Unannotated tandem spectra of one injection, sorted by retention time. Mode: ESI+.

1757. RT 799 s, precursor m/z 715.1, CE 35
251.1 431
372.9 999
381.1 179
455.1 39
458.8 34
482.3 25
503.1 26
583.3 49
592.7 64
593.3 41
696.7 36
702.9 65

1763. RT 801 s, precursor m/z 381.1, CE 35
187.6 36
189.0 27
201.0 999
218.9 731
240.2 55
266.3 24
276.9 50
290.8 81
307.0 30
333.8 26
338.4 21
363.1 278
371.2 26
372.9 94

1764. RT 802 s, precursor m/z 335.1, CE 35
122.9 999

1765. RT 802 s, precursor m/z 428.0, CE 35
135.9 999
232.1 33
298.0 206
299.1 45
330.2 22
348.0 501

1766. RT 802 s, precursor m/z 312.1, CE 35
149.9 999

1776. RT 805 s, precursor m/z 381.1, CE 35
137.8 38
146.8 21
189.0 24
200.9 965
219.0 999
252.8 48
266.1 23
271.0 33
275.1 36
290.9 39
304.8 39
305.9 61
308.5 49
316.5 20
321.0 83
343.7 27
346.3 21
359.2 28
362.0 63
363.1 713

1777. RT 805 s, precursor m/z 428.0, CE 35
135.9 999
232.0 29
298.0 104
299.1 25
330.1 21
348.0 481

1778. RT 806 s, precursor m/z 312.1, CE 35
149.9 999

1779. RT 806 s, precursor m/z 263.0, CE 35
84.0 60
113.9 63
115.9 64
128.9 107
130.0 117
130.9 22
133.9 305
147.0 267
148.1 50
172.9 23
175.0 21
185.0 137
199.0 66
200.1 48
202.9 50
205.1 31
207.1 25
209.1 99
215.9 93
217.0 466
218.0 76
227.0 323
228.1 164
244.0 129
245.0 999
246.0 100
256.0 49

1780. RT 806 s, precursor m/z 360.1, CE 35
138.1 30
162.9 93
198.1 38
212.8 26
227.1 47
228.2 35
229.0 26
245.0 26
247.2 53
271.2 27
276.8 64
288.9 40
290.3 31
296.3 51
297.1 35
306.9 72
314.0 35
316.3 61
317.1 34
324.8 999
328.1 283
331.1 161
342.1 205
342.8 581
344.1 96
345.1 748
346.1 703
351.1 129

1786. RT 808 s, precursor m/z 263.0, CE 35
84.0 68
87.8 28
114.0 114
129.0 81
130.0 272
130.9 40
133.9 135
145.0 59
147.0 370
148.0 46
164.1 42
185.1 62
187.1 32
199.1 117
200.1 105
201.1 41
202.9 144
209.2 49
216.0 365
217.0 698
218.0 187
227.0 350
228.1 111
234.9 31
243.9 189
245.0 999
246.1 76
248.1 64

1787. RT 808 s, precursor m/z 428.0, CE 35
135.9 999
232.0 46
298.0 38
299.1 35
330.1 28
348.0 545

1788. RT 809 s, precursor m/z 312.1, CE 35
149.9 999

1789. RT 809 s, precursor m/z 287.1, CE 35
168.0 152
169.0 54
186.0 999
197.0 185
223.0 29
241.1 66
269.1 73

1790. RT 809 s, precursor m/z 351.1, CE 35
148.0 64
186.9 22
189.1 24
190.0 56
206.2 21
216.0 21
217.0 343
218.0 335
226.2 38
233.0 59
260.8 42
266.0 32
277.2 50
284.8 32
290.9 94
293.2 22
305.4 50
307.7 58
315.1 41
315.8 30
318.9 33
322.8 28
332.0 183
333.1 999
334.2 70
341.4 30
342.5 56
344.6 58

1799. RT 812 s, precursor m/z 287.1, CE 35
168.0 147
169.1 44
185.9 999
196.9 180
223.2 23
241.1 61
269.1 64

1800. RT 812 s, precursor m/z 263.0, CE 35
113.8 44
122.8 54
128.7 125
130.1 237
134.0 44
144.9 107
146.9 450
148.0 81
157.9 57
164.4 56
175.0 36
180.8 38
185.2 37
199.0 112
200.1 63
201.2 52
206.1 41
209.2 52
216.0 190
217.0 638
218.0 99
227.0 603
228.0 240
244.5 226
245.1 999
246.0 117
248.1 39
254.7 43

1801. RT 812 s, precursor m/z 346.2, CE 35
131.9 131
170.9 81
187.1 209
215.0 999
245.1 242
302.1 83
328.1 115

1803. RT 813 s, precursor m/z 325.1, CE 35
209.1 21
212.0 28
253.0 89
262.2 51
268.1 999
269.1 202
297.0 175
307.0 36

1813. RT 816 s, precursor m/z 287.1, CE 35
168.0 135
169.1 48
186.0 999
197.0 182
223.1 31
241.1 64
269.0 60

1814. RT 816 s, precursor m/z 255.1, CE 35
122.9 999
137.9 28

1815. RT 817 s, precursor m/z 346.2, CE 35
131.9 122
171.0 59
187.1 199
215.0 999
245.1 260
302.0 75
328.1 103

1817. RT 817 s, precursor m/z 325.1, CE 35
209.0 59
212.1 37
253.0 69
268.1 999
269.2 191
297.0 159
307.0 38
308.1 26

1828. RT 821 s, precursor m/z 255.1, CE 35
122.9 999

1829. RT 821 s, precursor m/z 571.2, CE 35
185.9 25
204.0 935
222.0 60
350.1 999
363.0 41
368.0 165
390.5 21
407.1 45
421.0 20
425.0 343
483.0 34
489.5 30
553.0 317

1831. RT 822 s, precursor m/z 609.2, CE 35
406.1 68
445.2 199
463.1 999
591.1 51

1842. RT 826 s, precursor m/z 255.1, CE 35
122.9 999

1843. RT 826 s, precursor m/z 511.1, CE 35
167.1 28
201.2 28
204.0 23
270.9 20
321.1 274
346.4 31
348.1 73
349.1 26
361.0 113
362.3 21
363.1 102
364.0 64
373.3 50
382.0 113
451.1 999
492.3 56
493.2 213

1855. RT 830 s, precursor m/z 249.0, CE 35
101.9 78
120.0 406
128.0 48
128.9 56
148.1 30
173.0 46
191.5 35
192.6 21
199.5 30
204.0 27
205.0 62
212.1 27
212.9 42
220.3 33
221.1 39
228.2 32
230.9 999
232.0 194
239.9 151

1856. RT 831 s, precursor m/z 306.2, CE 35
131.9 999
147.9 38
178.1 184
185.0 39
261.1 48
288.1 275

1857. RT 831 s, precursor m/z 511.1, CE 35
158.2 20
300.8 36
308.2 28
321.2 236
323.6 21
330.2 28
331.0 27
346.1 44
361.0 139
373.2 20
392.1 36
413.0 48
419.3 47
435.3 69
439.3 36
446.4 59
451.1 999
467.3 34
475.3 63
482.5 60
492.5 93
493.3 245

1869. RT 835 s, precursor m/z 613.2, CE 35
355.1 492
356.1 570
410.1 38
467.2 57
484.2 362
485.1 999
539.3 35
596.1 301

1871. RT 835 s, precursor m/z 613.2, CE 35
355.1 192
356.1 200
357.1 697
411.2 37
468.1 60
484.1 133
485.1 301
486.1 999
540.1 31
596.2 60
597.1 254

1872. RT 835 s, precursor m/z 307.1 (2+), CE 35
129.9 909
130.9 25
132.0 26
178.9 30
242.6 312
260.7 44
269.5 266
270.2 39
272.1 120
275.5 400
276.1 24
289.1 37
298.6 866
299.2 127
355.1 999
356.1 93
381.0 76
409.1 124
484.1 661
485.1 55
538.1 141

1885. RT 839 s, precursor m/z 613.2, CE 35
355.1 456
356.1 551
409.1 22
410.1 33
467.2 47
484.1 293
485.1 999
539.2 31
596.2 283

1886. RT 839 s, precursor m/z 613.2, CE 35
355.1 204
356.1 217
357.1 672
411.1 33
468.1 53
484.1 133
485.2 348
486.1 999
540.1 45
596.2 76
597.2 250

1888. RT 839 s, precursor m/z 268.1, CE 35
135.9 999

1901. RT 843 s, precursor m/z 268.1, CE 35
135.9 999

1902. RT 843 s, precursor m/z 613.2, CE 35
355.1 484
356.1 559
410.2 38
467.1 44
484.1 299
485.2 999
539.1 27
596.1 275

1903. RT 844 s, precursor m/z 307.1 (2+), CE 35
130.0 947
130.9 40
242.5 233
243.2 40
269.6 379
272.0 31
275.6 429
289.2 48
298.6 999
355.1 952
356.1 78
381.1 72
409.1 135
466.2 27
484.1 650
485.2 72
538.2 161
539.2 28

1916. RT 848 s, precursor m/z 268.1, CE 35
135.9 999

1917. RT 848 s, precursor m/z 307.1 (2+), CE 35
129.9 828
131.0 26
231.1 30
242.6 244
243.2 34
260.6 37
269.5 347
270.2 50
272.1 28
275.6 503
289.0 71
298.6 999
355.1 976
356.1 63
381.0 62
409.0 128
466.1 40
484.1 511
485.1 79
538.1 138
539.2 24

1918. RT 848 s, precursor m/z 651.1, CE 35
294.0 25
378.1 82
393.0 179
465.1 23
504.1 60
522.1 999
632.3 25
633.2 277

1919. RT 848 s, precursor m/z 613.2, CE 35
355.1 177
356.2 162
357.1 734
411.2 40
468.2 54
484.1 86
485.3 273
486.2 999
540.1 36
596.3 29
597.3 271

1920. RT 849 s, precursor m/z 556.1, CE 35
298.0 579
409.1 73
427.1 999
538.2 226

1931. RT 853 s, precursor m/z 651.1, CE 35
378.1 90
393.1 188
465.1 22
504.1 63
522.1 999
633.1 289

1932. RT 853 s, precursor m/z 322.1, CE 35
117.9 999
175.1 37
277.3 30
278.0 428
304.1 69
305.3 86

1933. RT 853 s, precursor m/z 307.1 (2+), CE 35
129.8 990
130.9 33
162.0 36
179.0 152
231.0 23
242.5 196
243.2 81
266.9 31
269.7 367
272.1 22
275.7 504
276.6 33
289.0 89
290.2 26
298.6 918
299.7 38
355.1 999
356.1 101
357.1 53
381.1 51
409.1 101
410.2 22
466.2 27
484.1 576
485.1 135
486.1 37
538.2 122
539.2 30

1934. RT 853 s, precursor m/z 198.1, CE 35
151.9 425
180.9 999

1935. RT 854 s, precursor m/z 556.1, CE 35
298.1 551
409.2 50
427.1 999
537.6 35
538.3 176
539.3 24

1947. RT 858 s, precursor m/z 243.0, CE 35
75.9 70
83.0 84
84.0 359
125.0 91
129.2 146
130.9 90
142.0 183
145.0 112
153.1 73
155.2 93
167.8 297
172.2 144
177.1 115
185.9 103
193.9 99
195.9 229
197.1 267
201.0 121
206.7 73
211.1 116
213.0 98
215.1 650
220.3 168
224.1 200
225.1 999
226.2 208
234.0 471
234.7 178

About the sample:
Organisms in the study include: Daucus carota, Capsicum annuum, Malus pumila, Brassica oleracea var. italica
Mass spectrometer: LTQ-FT (Thermo Fisher Scientific)
This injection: organism: Spinacia oleracea; isolate: KDRI2022_SE62_KP013; tissue: shoot
Title: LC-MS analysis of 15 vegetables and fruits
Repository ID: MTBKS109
